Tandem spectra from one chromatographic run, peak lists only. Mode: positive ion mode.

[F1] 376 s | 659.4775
89.0599 7
133.0858 7
177.1128 2
221.1395 1
227.2011 100
228.2039 16
229.2064 1
463.2499 2
597.4208 1
641.4464 9
642.4513 3
659.4773 15

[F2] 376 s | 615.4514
89.0595 5
133.0858 6
177.1126 3
221.1379 1
227.2011 100
228.2042 15
229.2070 1
419.2251 1
597.4214 13
598.4233 5
599.4249 1
615.4514 13

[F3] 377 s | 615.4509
89.0602 5
133.0858 6
177.1121 4
221.1385 1
227.2009 100
228.2043 16
229.2050 2
359.2788 1
419.2249 2
597.4208 19
598.4235 6
599.4248 1
615.4510 20

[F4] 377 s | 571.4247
89.0602 4
133.0861 5
177.1133 2
221.1378 1
227.2009 100
228.2043 16
229.2062 1
375.1993 1
553.3959 13
554.3994 5
555.4023 1
571.4274 8

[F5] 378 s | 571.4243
89.0603 4
133.0858 5
177.1129 2
227.2010 100
228.2045 15
229.2069 1
375.1988 1
553.3951 14
554.3974 5
555.3997 1
571.4245 10

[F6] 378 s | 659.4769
89.0598 4
133.0862 6
177.1122 4
221.1383 1
227.2010 100
228.2045 15
229.2074 1
463.2517 2
597.4187 1
641.4462 9
642.4517 3
659.4771 14

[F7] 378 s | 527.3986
89.0598 2
133.0858 4
177.1127 2
227.2010 100
228.2044 16
229.2073 2
509.3692 15
510.3697 4
527.3965 4

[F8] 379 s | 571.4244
89.0600 4
133.0858 4
177.1128 2
221.1389 1
227.2008 100
228.2040 16
229.2074 2
553.3947 16
554.3975 5
571.4238 9

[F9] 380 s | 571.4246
89.0600 4
133.0863 5
177.1118 2
227.2012 100
228.2042 16
229.2074 2
553.3956 14
554.3995 5
555.4023 1
571.4254 10

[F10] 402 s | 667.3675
89.0627 6
173.1189 7
227.2007 27
307.2644 10
325.2731 35
367.2639 7
427.2902 8
485.3283 7
487.3002 18
547.3218 15
548.3256 12
607.3495 23
608.3629 7
651.4589 6
664.3798 7
664.4596 6
665.3907 36
667.3657 100

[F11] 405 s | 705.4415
87.0426 5
89.0601 11
95.0830 3
133.0882 5
184.0746 4
227.1995 12
228.2046 8
265.1627 5
333.1885 3
462.2410 3
649.3663 3
701.7827 4
702.4000 4
702.4449 4
702.5107 6
703.4493 6
703.5072 4
705.4384 100

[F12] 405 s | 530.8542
89.0604 9
133.0846 19
164.1024 5
176.1502 4
177.1106 8
211.2087 5
222.1478 4
231.2023 5
255.2318 100
256.2129 10
256.2372 25
417.2500 5
457.2711 6
477.3127 5
514.3621 4
519.8666 7
529.3201 41
530.8510 11

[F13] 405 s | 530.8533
89.0579 5
133.0861 14
134.0940 4
144.0797 3
155.1029 5
164.1028 3
209.1985 5
211.2067 3
232.1316 7
233.1879 3
255.2327 100
256.2338 18
309.1776 3
417.2247 4
519.8743 3
522.3417 6
529.3010 20
530.8521 10

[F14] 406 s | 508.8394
80.0556 7
89.0456 5
89.0598 6
133.0853 17
177.1111 10
211.2057 4
227.2006 36
228.2096 7
255.2305 100
256.2334 19
299.2544 4
331.2835 4
447.2762 6
449.2820 5
497.8474 5
500.3328 4
500.8306 5
507.3055 16

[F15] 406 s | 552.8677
89.0614 10
177.1133 6
199.1242 5
210.1174 4
227.2007 100
228.2055 11
255.2341 56
256.2348 6
265.1775 4
325.2749 5
359.2800 5
493.2747 8
493.3055 5
509.3620 8
544.3586 5
549.3323 5
550.3735 9
551.3190 8

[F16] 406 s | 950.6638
87.0446 3
89.0595 5
133.0853 15
147.1193 2
177.1139 7
195.1212 2
225.1592 2
227.2013 3
255.1845 3
255.2332 100
256.2347 26
775.4169 2
893.4784 2
946.6419 2
947.5812 3
947.6302 3
948.4999 2
950.6652 41

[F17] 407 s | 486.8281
89.0595 8
95.0864 3
133.0849 11
149.1285 3
174.1000 3
175.0956 3
175.1478 3
177.1128 3
210.1140 6
211.2049 6
255.2318 100
256.2352 16
265.1725 3
333.1806 3
385.3490 2
426.3543 8
485.2868 8
486.8218 4

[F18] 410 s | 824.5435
255.2325 3
256.2364 2
595.3319 3
820.5892 2
821.5922 2
824.5436 100

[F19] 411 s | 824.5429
255.2319 4
256.2354 3
257.2386 1
595.3319 3
820.5887 3
821.6024 2
824.5431 100

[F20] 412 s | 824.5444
255.2317 3
256.2355 3
595.3286 2
820.5948 2
824.5433 100

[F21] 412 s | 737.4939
507.2760 2
735.4872 100
737.4946 11

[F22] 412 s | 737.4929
735.4871 100
737.4926 11

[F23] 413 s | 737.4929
507.2768 1
735.4870 100
737.4916 10

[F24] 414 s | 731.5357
89.0603 5
133.0858 7
177.1125 3
255.2324 100
256.2351 18
257.2369 1
507.2784 2
713.5037 7
714.5140 2
731.5366 17

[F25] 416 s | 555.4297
89.0599 2
133.0874 3
177.1142 1
255.2321 100
256.2364 19
257.2369 2
537.3997 13
538.4044 5
539.4119 1
555.4303 5

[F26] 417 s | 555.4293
89.0594 3
133.0855 2
255.2322 100
256.2360 17
257.2395 2
537.3995 17
538.4019 7
552.2639 1
555.4302 6

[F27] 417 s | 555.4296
89.0602 3
133.0863 3
177.1117 2
255.2323 100
256.2362 18
257.2391 1
537.4000 18
538.4040 6
539.4034 1
555.4297 7

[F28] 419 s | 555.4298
89.0596 3
133.0864 3
177.1125 1
255.2323 100
256.2354 16
257.2382 1
537.3995 14
538.4068 5
555.4293 7

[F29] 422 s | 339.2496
76.0424 5
95.0848 4
97.1009 4
131.0672 5
132.1025 6
167.1260 6
177.0708 4
199.0395 3
219.2072 3
267.7394 4
293.2131 3
305.2726 4
323.2249 4
334.8974 4
337.2508 3
339.2542 100

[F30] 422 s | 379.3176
80.9488 3
89.0606 4
93.0749 4
96.0302 6
113.9621 3
133.0851 11
151.0968 4
205.1548 3
209.1579 3
227.2006 9
237.1496 4
255.2320 100
256.2398 22
257.2437 4
271.9438 3
321.2229 4
343.2137 3
361.2912 5

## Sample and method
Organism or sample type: Homo sapiens
Acquired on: maXis
Study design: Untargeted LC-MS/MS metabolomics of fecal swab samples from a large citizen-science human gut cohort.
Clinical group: healthy
Extract: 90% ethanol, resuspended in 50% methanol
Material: feces
Dataset: AmericanGut3K dataset
